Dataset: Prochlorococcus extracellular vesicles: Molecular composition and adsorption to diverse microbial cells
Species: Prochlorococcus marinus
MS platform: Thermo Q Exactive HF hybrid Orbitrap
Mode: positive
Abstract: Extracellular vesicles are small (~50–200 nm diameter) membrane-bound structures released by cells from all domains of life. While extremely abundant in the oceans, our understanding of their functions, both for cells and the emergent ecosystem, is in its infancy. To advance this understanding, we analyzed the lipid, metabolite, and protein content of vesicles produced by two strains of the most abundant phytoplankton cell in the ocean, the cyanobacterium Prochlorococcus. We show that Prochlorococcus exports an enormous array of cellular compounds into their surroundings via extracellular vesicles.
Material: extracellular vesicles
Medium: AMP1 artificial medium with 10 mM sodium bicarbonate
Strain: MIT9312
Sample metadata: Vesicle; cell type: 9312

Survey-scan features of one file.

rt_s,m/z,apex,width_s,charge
36,192.944,3.9e4,44,-
40,80.948,8.7e4,45,-
40,96.922,5.9e4,30,-
40,242.967,3.8e4,11,-
41,183.143,4.0e4,9,-
42,124.041,5.0e4,11,-
44,172.133,3.8e4,81,-
44,305.157,3.8e4,7,-
46,124.041,6.7e4,18,-
47,111.075,4.0e4,34,-
48,91.030,4.7e4,133,-
48,273.167,4.0e4,32,-
48,218.103,3.8e4,66,-
49,391.285,4.6e4,46,-
59,588.456,5.5e4,133,-
59,238.191,5.3e4,107,-
60,445.165,1.0e5,87,-
64,160.076,4.9e4,101,-
66,142.119,1.6e5,35,-
68,111.075,3.9e4,27,-
70,124.041,6.0e4,21,-
71,319.055,1.5e5,90,-
71,538.163,4.4e4,60,-
72,190.957,4.4e4,102,-
73,273.147,3.8e4,61,-
77,144.081,1.0e5,97,-
78,112.062,8.8e4,18,-
79,231.116,9.0e4,20,-
79,324.077,5.5e4,37,-
79,506.040,5.1e4,84,-
79,216.085,5.0e4,18,-
79,236.128,4.1e4,43,-
79,684.203,3.9e4,16,-
79,148.112,3.9e4,45,-
80,415.211,6.7e4,151,-
80,124.041,5.9e4,13,-
80,207.186,4.2e4,94,-
81,381.110,5.7e4,117,-
81,530.143,5.1e4,24,-
81,376.319,5.0e4,85,-
82,176.071,5.6e4,140,-
82,195.149,5.2e4,119,-
82,199.108,4.4e4,65,-
82,151.061,4.2e4,23,-
82,156.102,4.1e4,59,-
82,107.061,3.9e4,45,-
82,120.056,3.9e4,18,-
83,162.103,4.2e4,65,-
83,192.088,4.1e4,41,-
83,123.075,3.8e4,37,-
84,294.952,6.3e4,94,-
84,182.190,4.4e4,94,-
85,538.163,4.2e4,31,-
86,158.173,5.3e4,77,-
86,242.967,4.9e4,8,-
87,354.036,4.0e4,35,-
88,126.077,5.7e4,76,-
88,351.952,5.3e4,95,-
88,123.941,5.1e4,27,-
88,300.202,4.5e4,98,-
88,223.192,4.5e4,95,-
88,101.116,3.9e4,86,-
89,377.004,7.5e4,88,-
89,532.203,5.7e4,96,-
89,220.925,5.3e4,86,-
89,245.150,4.2e4,23,-
89,388.254,4.1e4,107,-
89,375.049,4.0e4,27,-
89,141.202,4.0e4,6,-
90,95.044,6.0e4,105,-
92,124.041,5.4e4,6,-
93,275.091,6.4e4,138,-
93,531.201,2.8e5,97,-
93,452.147,1.7e5,97,-
95,334.022,4.2e4,74,-
96,197.128,4.8e4,50,-
99,157.170,4.3e5,112,-
99,221.128,1.1e5,159,-
99,352.321,5.1e4,115,-
99,463.163,4.6e4,40,-
100,310.926,5.2e4,101,-
101,373.093,1.1e5,84,-
101,285.029,7.6e4,73,-
101,213.123,4.2e4,109,-
102,810.539,3.7e5,6,1
102,789.480,2.6e5,7,1
102,300.192,1.3e5,8,-
102,444.271,1.2e5,9,-
102,828.551,1.0e5,5,1
102,811.463,7.7e4,6,-
102,798.540,7.3e4,4,-
102,545.456,6.0e4,4,-
102,371.363,4.7e4,108,-
102,304.285,4.1e4,99,-
103,190.107,5.2e5,10,1
103,808.524,4.7e5,6,1
103,796.488,4.7e5,6,1
103,756.493,4.6e5,6,1
103,239.139,4.0e5,143,-
103,806.508,2.5e5,6,1
103,798.499,2.1e5,7,1
103,824.519,2.1e5,6,1
103,354.051,1.3e5,19,-
103,313.176,1.1e5,58,-
103,840.514,1.1e5,5,1
103,826.533,1.0e5,5,-
103,336.326,9.1e4,38,-
103,406.343,8.8e4,156,-
103,285.242,8.3e4,5,-
103,822.503,8.1e4,5,-
103,761.450,7.7e4,6,-
103,794.471,7.1e4,5,-
103,785.449,7.0e4,6,-
103,734.498,6.6e4,4,-
103,313.274,6.3e4,6,-
103,770.509,6.2e4,4,-
103,813.480,5.6e4,5,-
103,555.318,5.5e4,138,-
103,183.143,5.5e4,22,-
103,306.181,5.3e4,23,-
103,84.058,5.1e4,107,-
103,290.884,4.5e4,107,-
103,273.148,4.2e4,30,-
103,332.185,4.2e4,110,-
103,261.160,3.9e4,10,-
103,365.207,3.8e4,5,-
104,352.201,7.7e4,31,-
104,812.479,6.4e4,5,-
104,511.258,5.4e4,5,-
104,783.433,4.6e4,5,-
104,172.109,3.8e4,16,-
105,141.051,7.9e4,144,-
105,266.007,4.4e4,92,-
105,269.035,4.0e4,26,-
106,449.147,2.4e5,100,-
106,388.197,1.0e5,5,-
106,120.102,3.8e4,20,-
106,282.030,3.8e4,20,-
107,466.176,3.1e5,6,-
107,259.133,1.9e5,6,-
107,474.234,1.1e5,6,-
107,238.119,4.7e4,103,-
107,407.203,4.3e4,5,-
108,317.175,1.3e5,6,-
108,363.176,1.1e5,8,-
108,165.071,6.3e4,132,-
108,182.173,5.5e4,118,-
108,376.319,5.3e4,48,-
108,334.023,4.4e4,5,-
108,96.922,3.9e4,15,-
109,293.191,9.6e4,5,-
109,141.547,5.6e4,109,-
109,124.041,5.1e4,26,-
109,209.201,4.4e4,55,-
109,183.113,3.8e4,10,-
110,416.228,4.8e5,6,1
110,277.144,1.2e5,5,-
110,347.182,4.7e4,4,-
111,349.197,1.5e5,5,-
111,680.480,5.4e4,72,-
112,310.126,3.2e5,5,-
112,305.171,2.0e5,6,-
112,684.203,1.8e5,6,1
112,758.222,1.5e5,7,1
112,326.100,1.2e5,6,-
112,288.144,1.1e5,6,-
112,336.157,8.5e4,5,-
112,610.184,7.6e4,20,-
112,832.240,7.2e4,6,-
112,267.195,5.7e4,12,-
112,663.453,4.0e4,46,-
112,273.298,3.9e4,9,-
113,436.342,4.0e5,6,1
113,279.159,1.4e5,11,-
113,307.188,5.2e4,15,-
114,190.050,4.8e5,6,-
114,429.240,4.7e5,7,1
114,121.029,1.1e5,6,-
114,494.348,9.6e4,5,-
114,196.145,4.8e4,18,-
114,167.079,4.0e4,6,-
115,482.171,7.5e4,6,-
115,344.207,4.5e4,9,-
116,395.265,1.2e5,5,-
116,195.138,1.1e5,12,-
116,737.482,7.2e4,4,-
116,253.180,7.1e4,11,-
116,299.123,5.3e4,5,-
117,342.228,5.3e5,7,1
117,272.186,4.4e5,7,1
117,718.547,1.9e5,6,1
117,348.202,1.8e5,5,-
117,300.217,1.4e5,7,-
117,288.181,1.4e5,7,-
117,723.502,1.1e5,7,1
117,293.115,9.6e4,6,-
117,353.157,8.3e4,4,-
117,716.531,7.0e4,4,-
117,287.149,6.5e4,5,-
117,443.220,6.4e4,8,-
117,869.558,6.1e4,13,1
117,293.173,6.1e4,10,-
117,374.217,5.2e4,14,-
117,427.245,5.1e4,6,-
117,249.185,5.0e4,48,-
117,285.242,5.0e4,4,-
117,374.254,4.3e4,5,-
118,376.259,4.7e5,6,1
118,304.175,4.6e5,6,-
118,113.060,2.2e5,6,-
118,309.131,2.1e5,6,-
118,434.313,1.2e5,5,-
118,414.215,8.4e4,9,-
118,321.167,4.4e4,12,-
119,316.176,1.1e5,7,-
119,398.241,1.1e5,6,-
119,281.175,4.2e4,9,-
120,269.211,9.7e4,7,-
120,309.204,8.1e4,9,-
120,364.209,6.1e4,11,-
120,239.164,5.5e4,10,-
121,404.207,9.5e4,5,-
121,387.180,7.7e4,4,-
121,251.201,6.3e4,8,-
121,133.076,4.1e4,11,-
122,265.196,1.2e5,8,2
122,330.227,1.1e5,7,-
122,300.181,7.8e4,13,-
122,432.238,7.4e4,47,-
122,304.212,6.9e4,7,-
122,179.143,6.0e4,5,-
122,323.183,4.7e4,16,-
122,270.170,4.4e4,8,-
122,311.222,4.4e4,7,-
122,209.117,4.2e4,7,-
122,310.926,4.0e4,13,-
122,257.175,4.0e4,7,-
123,485.359,2.8e5,7,1
123,324.217,1.9e5,7,-
123,302.196,1.4e5,10,-
123,332.171,5.7e4,4,-
123,158.027,5.6e4,4,-
123,216.085,5.3e4,5,-
124,261.110,1.5e5,6,-
124,260.186,8.7e4,7,-
124,246.170,6.1e4,10,-
124,283.190,5.2e4,21,-
124,257.136,5.2e4,8,-
124,364.196,5.1e4,6,-
124,239.128,4.2e4,5,-
124,299.184,4.1e4,12,-
124,192.138,1.4e5,8,-
124,109.102,1.4e5,12,-
124,251.125,8.5e4,18,-
124,245.175,8.1e4,7,-
124,292.202,7.9e4,6,-
124,225.148,5.9e4,16,-
124,197.154,5.2e4,5,-
124,178.986,4.8e4,16,-
124,290.196,4.6e4,9,-
124,183.010,4.1e4,9,-
125,360.202,4.1e5,8,1
125,296.045,3.1e5,44,-
125,263.149,1.9e5,5,-
125,314.196,1.5e5,8,-
125,188.958,7.5e4,16,-
125,169.122,7.2e4,10,-
125,269.035,4.1e4,5,-
126,113.060,4.5e5,7,-
126,280.175,3.2e5,5,-
126,285.131,2.3e5,8,-
126,253.105,1.3e5,8,-
126,316.321,1.1e5,12,-
126,436.152,8.8e4,38,-
126,239.089,8.6e4,4,-
126,229.142,6.4e4,13,-
126,190.957,6.0e4,19,-
126,357.099,4.9e4,11,-
126,331.209,4.6e4,5,-
127,286.165,1.8e5,11,-
127,241.105,1.6e5,7,-
127,236.149,1.4e5,5,-
127,219.123,1.0e5,6,-
127,207.159,8.8e4,5,-
127,346.223,8.1e4,20,-
127,267.157,6.3e4,21,-
127,309.167,4.9e4,12,-
127,181.122,4.4e4,16,-
127,223.192,4.0e4,6,-
127,312.180,3.9e4,6,-
128,156.042,2.5e5,116,-
128,256.191,7.8e4,8,-
128,274.201,6.6e4,8,-
128,86.097,4.7e4,7,-
128,212.033,4.7e4,32,-
129,163.133,2.6e5,7,-
129,419.188,1.1e5,7,-
129,414.233,9.5e4,5,-
129,332.206,5.4e4,21,-
129,359.167,5.4e4,5,-
129,396.223,4.8e4,6,-
130,240.159,3.9e5,7,1
130,251.185,2.5e5,7,-
130,288.290,2.3e5,16,1
130,273.167,2.3e5,10,-
130,345.152,2.1e5,6,-
130,244.154,1.8e5,7,-
130,384.223,1.5e5,8,-
130,185.115,1.4e5,8,-
130,211.133,1.0e5,25,-
130,442.265,9.8e4,7,-
130,233.078,9.0e4,6,-
130,241.143,8.2e4,22,-
130,458.260,8.0e4,5,-
130,223.169,7.2e4,11,-
130,241.180,5.5e4,6,-
130,361.126,5.4e4,4,-
130,281.173,5.2e4,5,-
130,237.148,4.9e4,21,-
130,419.169,4.5e4,6,-
130,149.060,3.8e4,4,-
131,366.225,3.0e5,9,1
131,308.222,2.5e5,8,1
131,365.301,2.4e5,9,-
131,346.259,2.3e5,8,-
131,123.081,1.7e5,10,-
131,328.248,1.3e5,7,-
131,254.175,1.2e5,8,-
131,405.296,1.2e5,9,-
131,403.194,1.1e5,7,-
131,324.165,1.0e5,6,-
131,329.121,9.8e4,6,-
131,271.115,8.6e4,8,-
131,284.170,8.3e4,5,-
131,281.136,6.7e4,23,-
131,310.238,6.5e4,5,-
131,220.133,6.0e4,8,-
131,267.195,5.3e4,9,-
131,283.116,4.9e4,6,-
131,155.106,4.9e4,12,-
131,165.128,4.9e4,8,-
132,269.136,8.8e4,23,-
132,368.241,7.1e4,5,-
132,324.202,6.6e4,12,-
132,222.149,6.3e4,11,-
132,310.186,5.9e4,4,-
132,343.173,5.9e4,7,-
132,209.154,5.4e4,29,-
132,361.270,5.2e4,5,-
132,336.202,5.0e4,6,-
132,380.228,4.8e4,5,-
132,283.152,4.5e4,21,-
132,287.147,4.2e4,8,-
133,338.194,3.0e5,9,1
133,329.157,1.8e5,7,-
133,186.112,1.2e5,6,-
133,97.065,1.1e5,16,-
133,242.139,9.0e4,8,-
133,325.198,7.3e4,17,-
133,197.117,6.2e4,10,-
133,345.132,5.1e4,4,-
133,306.191,5.1e4,10,-
133,200.164,3.9e4,6,-
134,340.211,4.7e5,7,1
134,563.265,1.5e5,15,1
134,358.222,1.4e5,9,-
134,240.143,1.1e5,7,-
134,183.102,9.8e4,12,-
134,313.162,7.2e4,7,-
134,419.275,6.7e4,7,-
134,169.086,5.4e4,17,-
134,150.091,5.0e4,10,-
134,352.233,4.6e4,6,-
134,320.207,4.4e4,15,-
134,266.007,4.3e4,23,-
134,293.136,4.2e4,12,-
134,276.181,4.2e4,9,-
134,206.104,4.1e4,18,-
134,182.092,3.9e4,7,-
135,296.186,2.5e5,7,-
135,390.285,1.7e5,9,-
135,198.185,1.7e5,13,-
135,216.196,1.3e5,7,-
135,380.205,1.3e5,9,-
135,516.302,8.5e4,8,-
135,322.201,7.9e4,7,-
135,336.178,7.4e4,8,-
135,137.096,6.5e4,19,-
135,213.148,5.7e4,11,-
135,95.044,5.0e4,22,-
135,375.249,4.7e4,6,-
135,269.175,4.7e4,25,-
135,184.108,4.1e4,10,-
135,370.259,4.0e4,5,-
135,260.149,3.8e4,8,-
135,421.173,3.8e4,9,-
136,99.092,5.0e5,6,-
136,253.140,8.9e4,25,-
136,385.342,7.3e4,6,-
136,179.107,4.4e4,11,-
